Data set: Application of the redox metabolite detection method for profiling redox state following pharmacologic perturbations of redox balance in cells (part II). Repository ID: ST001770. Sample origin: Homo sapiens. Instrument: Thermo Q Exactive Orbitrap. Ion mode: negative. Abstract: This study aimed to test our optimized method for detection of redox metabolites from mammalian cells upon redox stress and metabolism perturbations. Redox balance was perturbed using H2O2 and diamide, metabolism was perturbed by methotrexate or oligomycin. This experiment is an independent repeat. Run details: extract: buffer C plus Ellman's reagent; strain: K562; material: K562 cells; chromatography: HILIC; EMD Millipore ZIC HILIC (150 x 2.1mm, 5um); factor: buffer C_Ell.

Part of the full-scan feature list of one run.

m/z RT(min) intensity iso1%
94.981 16.83 7.2e5 -
91.022 16.83 6.8e5 -
89.024 16.87 2.6e5 -
115.077 16.94 2.8e5 9
94.981 16.98 7.6e5 -
121.030 17.02 5.2e5 -
117.019 17.02 1.5e5 -
128.035 17.13 5.4e5 -
143.108 17.13 4.8e5 -
254.919 17.13 1.2e5 -
328.926 17.13 6.5e4 -
94.981 17.16 7.4e5 -
111.009 17.16 1.1e5 -
96.970 17.27 4.2e5 -
91.022 17.31 7.7e5 -
94.981 17.31 7.1e5 -
94.993 17.31 5.1e5 -
143.108 17.31 4.8e5 -
115.076 17.31 2.7e5 -
156.943 17.31 2.5e5 -
172.971 17.31 1.7e5 -
156.949 17.31 7.4e4 -
180.958 17.31 6.9e4 -
140.966 17.31 6.1e4 -
194.952 17.42 1.2e5 -
176.942 17.45 8.1e4 -
128.035 17.49 5.0e5 -
91.022 17.53 7.2e5 -
121.030 17.53 4.6e5 -
168.961 17.53 6.3e4 -
90.971 17.56 2.9e5 -
129.019 17.56 1.9e5 -
154.960 17.56 1.0e5 -
121.030 17.71 4.5e5 -
138.020 17.71 1.3e5 -
128.035 17.78 5.1e5 -
94.993 17.86 5.5e5 -
73.030 17.86 2.3e5 -
395.969 17.93 1.2e5 -
94.993 17.97 5.7e5 -
394.966 17.99 6.9e5 -
396.961 18.00 6.1e4 -
154.972 18.04 6.3e4 -
121.030 18.11 4.5e5 -
94.981 18.15 7.0e5 -
128.035 18.18 5.6e5 -
115.077 18.22 2.6e5 -
234.945 18.22 6.5e4 -
143.108 18.26 4.6e5 -
90.971 18.26 2.5e5 -
100.986 18.29 3.4e5 -
128.035 18.37 4.8e5 -
143.108 18.40 4.9e5 -
160.910 18.40 6.7e4 -
156.909 18.44 1.8e5 21
94.993 18.48 5.7e5 -
122.968 18.48 4.8e5 -
246.930 18.48 6.5e4 -
264.908 18.51 1.1e5 -
262.908 18.51 1.1e5 -
434.844 18.55 8.8e4 -
370.873 18.55 7.9e4 -
304.901 18.55 7.6e4 -
500.815 18.55 6.0e4 -
436.845 18.57 9.9e4 -
311.892 18.57 6.4e4 -
140.978 18.59 3.5e5 -
344.878 18.59 1.1e5 -
291.895 18.59 1.0e5 -
394.852 18.59 8.7e4 -
564.791 18.59 8.0e4 -
386.881 18.59 7.9e4 -
333.899 18.59 7.7e4 -
364.874 18.59 7.2e4 -
396.862 18.59 7.1e4 -
335.017 18.59 6.4e4 -
412.887 18.59 6.3e4 -
505.835 18.59 6.2e4 -
397.860 18.61 7.2e4 -
439.863 18.61 6.8e4 -
450.842 18.61 6.2e4 -
128.035 18.62 4.8e5 -
120.972 18.62 2.7e5 -
80.965 18.62 1.7e5 -
376.866 18.62 8.1e4 -
417.856 18.62 7.7e4 -
629.787 18.62 6.4e4 -
609.791 18.62 6.2e4 -
523.820 18.62 6.0e4 -
89.024 18.66 2.9e5 -
117.019 18.66 1.6e5 -
75.009 18.66 1.4e5 -
115.076 18.69 3.2e5 -
983.678 18.69 1.9e5 -
419.867 18.69 7.5e4 -
371.067 18.69 6.6e4 -
73.029 18.73 3.0e5 -
87.045 18.73 1.4e5 -
200.958 18.77 2.0e5 -
328.879 18.77 1.3e5 -
286.891 18.77 8.0e4 -
143.108 18.80 6.1e5 -
188.930 18.80 4.1e5 -
266.929 18.80 2.2e5 -
224.916 18.80 1.4e5 -
291.895 18.80 1.4e5 -
306.922 18.82 1.6e5 -
228.943 18.82 8.6e4 -
376.907 18.84 4.0e5 -
458.826 18.84 1.3e5 -
453.850 18.87 7.8e5 -
277.925 18.87 4.7e5 -
82.975 18.87 4.6e5 -
719.266 18.87 3.9e5 -
548.829 18.87 3.6e5 -
256.927 18.87 2.9e5 -
102.990 18.87 2.2e5 -
372.894 18.87 2.1e5 -
237.932 18.87 2.0e5 -
314.919 18.87 1.7e5 -
228.916 18.87 1.7e5 -
222.915 18.87 1.5e5 -
590.815 18.87 1.5e5 -
484.851 18.91 1.0e6 -
314.900 18.91 1.0e6 -
652.791 18.91 1.0e6 15
844.727 18.91 9.7e5 -
246.943 18.91 8.8e5 -
791.744 18.91 8.5e5 -
526.828 18.91 8.1e5 -
295.405 18.91 6.5e5 -
480.853 18.91 4.1e5 -
983.677 18.91 4.0e5 -
826.734 18.91 3.7e5 -
171.961 18.91 3.6e5 -
739.262 18.91 3.5e5 -
164.978 18.91 2.8e5 -
91.638 18.91 2.4e5 -
270.929 18.91 2.2e5 -
335.398 18.91 2.0e5 -
449.862 18.91 1.4e5 -
264.161 18.91 1.3e5 -
246.898 18.91 1.1e5 -
560.318 18.93 4.1e5 42
580.313 18.93 4.0e5 39
696.774 18.93 2.0e5 -
877.712 18.94 9.3e5 -
970.687 18.94 8.8e5 -
908.711 18.94 6.4e5 -
270.942 18.94 5.8e5 -
633.297 18.94 3.6e5 76
334.875 18.94 2.7e5 -
235.170 18.94 1.3e5 -
402.884 18.96 1.9e5 -
683.778 18.96 7.7e4 -
454.352 18.96 6.0e4 -
336.901 18.98 9.7e5 -
348.888 18.98 7.8e5 -
204.971 18.98 7.2e5 -
864.723 18.98 6.4e5 -
442.865 18.98 5.8e5 -
368.885 18.98 5.6e5 -
188.931 18.98 5.3e5 -
666.283 18.98 5.3e5 -
758.758 18.98 4.9e5 -
163.964 18.98 4.6e5 -
310.935 18.98 4.3e5 -
202.953 18.98 4.1e5 -
416.900 18.98 3.1e5 -
400.841 18.98 3.1e5 -
389.878 18.98 2.8e5 -
482.871 18.98 2.7e5 -
400.896 18.98 2.7e5 -
296.919 18.98 2.0e5 -
438.866 18.98 1.5e5 -
527.331 18.98 1.4e5 -
228.947 18.98 1.4e5 -
224.916 18.98 1.4e5 -
692.786 18.98 1.1e5 -
686.281 19.00 2.9e5 -
683.444 19.00 2.8e5 -
400.890 19.00 1.3e5 -
648.120 19.00 9.4e4 -
80.012 19.01 9.2e5 -
897.709 19.01 7.5e5 -
825.732 19.01 6.9e5 -
950.692 19.01 4.9e5 -
228.920 19.01 4.7e5 -
613.301 19.01 3.3e5 -
294.887 19.01 3.0e5 -
314.919 19.01 2.1e5 -
400.847 19.01 1.8e5 -
297.047 19.01 1.6e5 -
303.910 19.01 1.4e5 -
103.413 19.01 1.3e5 -
293.176 19.01 1.0e5 -
229.027 19.01 9.5e4 -
228.942 19.05 5.3e5 -
269.928 19.05 2.4e5 -
362.892 19.05 1.9e5 -
294.926 19.05 1.4e5 -
328.880 19.05 9.2e4 -
315.401 19.05 9.2e4 -
257.922 19.05 8.7e4 -
436.845 19.05 7.8e4 -
101.989 19.09 3.3e5 -
313.918 19.09 3.0e5 -
343.897 19.09 1.9e5 -
412.886 19.09 9.5e4 -
458.827 19.09 8.1e4 -
485.853 19.09 8.0e4 -
311.892 19.09 7.5e4 -
223.028 19.09 7.4e4 -
91.022 19.12 8.4e5 -
124.972 19.12 4.6e5 -
100.002 19.12 1.8e5 -
683.272 19.12 1.3e5 -
100.989 19.12 1.3e5 -
478.858 19.12 1.2e5 -
262.907 19.12 1.1e5 -
333.899 19.12 7.8e4 -
522.863 19.12 7.7e4 -
266.929 19.16 2.1e5 -
228.923 19.16 1.5e5 -
264.908 19.16 6.3e4 -
228.840 19.16 6.1e4 -
291.896 19.16 6.1e4 -
895.373 19.19 1.4e5 -
370.874 19.19 8.2e4 -
376.866 19.19 6.5e4 -
332.901 19.19 6.4e4 -
122.963 19.23 1.9e5 -
99.009 19.23 1.2e5 -
134.986 19.23 9.9e4 -
185.972 19.23 8.7e4 -
739.762 19.23 7.6e4 -
172.958 19.23 7.6e4 -
188.949 19.26 1.4e5 -
114.056 19.26 6.3e4 -
200.957 19.30 1.9e5 -
860.052 19.30 1.2e5 -
789.409 19.30 7.2e4 -
944.027 19.30 6.7e4 -
185.155 19.30 6.0e4 -
115.076 19.34 3.0e5 -
156.943 19.34 1.7e5 -
640.782 19.37 1.4e5 14
620.786 19.37 1.4e5 -
567.803 19.37 7.8e4 -
852.714 19.37 7.8e4 -
673.770 19.39 1.3e5 -
693.766 19.39 1.1e5 36
587.799 19.39 8.7e4 34
408.856 19.41 3.0e5 -
628.773 19.41 2.3e5 -
355.873 19.41 2.2e5 -
375.870 19.41 1.9e5 -
562.800 19.41 1.6e5 -
595.786 19.41 1.0e5 -
648.769 19.41 9.8e4 22
681.756 19.41 6.2e4 -
416.843 19.43 7.0e5 7
456.835 19.43 3.2e5 6
522.806 19.43 2.3e5 -
383.857 19.43 8.0e4 -
689.744 19.43 6.9e4 -
656.756 19.43 6.9e4 28
310.878 19.45 9.2e5 2
350.871 19.45 7.2e5 4
472.809 19.45 2.5e5 -
538.780 19.45 2.4e5 -
644.747 19.45 1.8e5 -
424.829 19.45 1.8e5 17
578.774 19.45 1.5e5 -
363.860 19.45 1.1e5 23
432.817 19.47 4.2e5 10
660.721 19.47 1.0e5 -
594.748 19.47 9.6e4 -
371.847 19.47 7.4e4 -
326.852 19.48 6.9e5 -
366.845 19.48 4.5e5 5
448.790 19.48 3.6e5 -
488.783 19.48 2.1e5 -
178.934 19.48 1.7e5 -
554.756 19.48 1.5e5 -
328.850 19.48 1.0e5 -
676.697 19.48 9.3e4 -
610.724 19.48 7.9e4 -
450.788 19.48 6.5e4 -
222.924 19.48 6.5e4 -
440.803 19.48 6.4e4 -
570.730 19.50 1.4e5 -
504.756 19.50 1.4e5 -
692.670 19.50 6.9e4 -
464.764 19.52 3.5e5 4
382.819 19.52 3.4e5 -
95.986 19.52 3.4e5 -
200.942 19.52 3.3e5 -
586.703 19.52 1.6e5 -
384.817 19.52 7.8e4 -
626.698 19.52 7.0e4 -
564.722 19.52 6.6e4 -
87.009 19.52 6.5e4 -
522.728 19.52 6.2e4 -
588.702 19.52 6.2e4 -
604.675 19.52 6.0e4 -
520.731 19.54 1.6e5 -
602.677 19.54 1.5e5 -
182.931 19.56 1.1e6 3
118.958 19.56 9.9e5 -
91.022 19.56 7.6e5 -
342.826 19.56 7.5e5 4
398.793 19.56 4.5e5 4
156.952 19.56 3.9e5 -
140.940 19.56 2.1e5 -
538.702 19.56 7.4e4 -
216.931 19.56 6.0e4 -
480.738 19.57 3.3e5 8
580.696 19.57 8.1e4 -
139.976 19.59 8.2e5 -
116.955 19.59 1.4e5 -
536.704 19.59 1.4e5 -
618.653 19.59 1.3e5 15
756.566 19.59 7.5e4 -
194.908 19.59 6.4e4 -
125.024 19.59 6.1e4 -
143.108 19.63 5.2e5 9
734.583 19.63 7.7e4 -
322.842 19.63 6.6e4 -
596.669 19.65 2.2e5 -
414.767 19.66 7.4e5 -
496.712 19.66 5.8e5 5
320.844 19.66 3.6e5 -
458.757 19.66 1.5e5 -
478.724 19.66 1.0e5 -
598.668 19.66 1.0e5 -
420.801 19.66 9.9e4 -
98.949 19.66 9.8e4 -
872.498 19.66 8.7e4 -
97.984 19.66 8.4e4 -
242.895 19.66 6.4e4 -
634.626 19.68 2.4e5 -
552.678 19.68 1.9e5 -
554.677 19.68 9.7e4 -
74.968 19.70 6.5e5 -
612.645 19.70 4.1e5 -
237.865 19.70 4.1e5 -
416.764 19.70 2.7e5 -
116.955 19.70 2.0e5 -
378.770 19.70 1.7e5 -
636.624 19.70 1.5e5 -
296.824 19.70 1.5e5 -
116.963 19.70 1.4e5 -
375.777 19.70 1.2e5 -
218.914 19.70 1.1e5 -
910.453 19.70 1.1e5 -
240.863 19.70 7.8e4 -
272.838 19.70 7.8e4 -
538.728 19.70 6.4e4 -
418.763 19.70 6.3e4 -
298.862 19.72 4.2e5 -
239.863 19.72 1.0e5 -
216.916 19.74 9.0e5 -
254.872 19.74 3.1e5 -
568.653 19.74 2.9e5 7
240.858 19.74 2.9e5 -
177.932 19.74 1.5e5 -
750.559 19.74 1.4e5 -
516.682 19.74 1.4e5 -
434.736 19.74 1.2e5 -
772.541 19.74 1.2e5 -
576.685 19.74 1.0e5 -
752.558 19.74 1.0e5 -
398.818 19.74 9.8e4 -
912.449 19.74 9.5e4 -
141.974 19.74 9.3e4 -
300.860 19.74 9.0e4 -
790.512 19.74 8.6e4 -
926.426 19.74 8.3e4 -
256.870 19.74 6.8e4 -
371.067 19.74 6.3e4 -
114.980 19.74 6.1e4 -
500.708 19.74 6.0e4 -
650.600 19.76 3.4e5 -
476.728 19.76 2.8e5 -
614.643 19.76 2.2e5 15
512.686 19.77 1.1e6 6
436.774 19.77 8.5e5 -
474.730 19.77 5.5e5 -
162.948 19.77 5.5e5 -
172.926 19.77 4.8e5 -
260.906 19.77 3.7e5 -
438.772 19.77 2.8e5 2
161.953 19.77 2.2e5 -
172.917 19.77 1.9e5 -
536.730 19.77 1.7e5 -
574.687 19.77 1.4e5 -
314.851 19.77 1.3e5 -
712.601 19.77 1.3e5 -
392.785 19.77 1.2e5 -
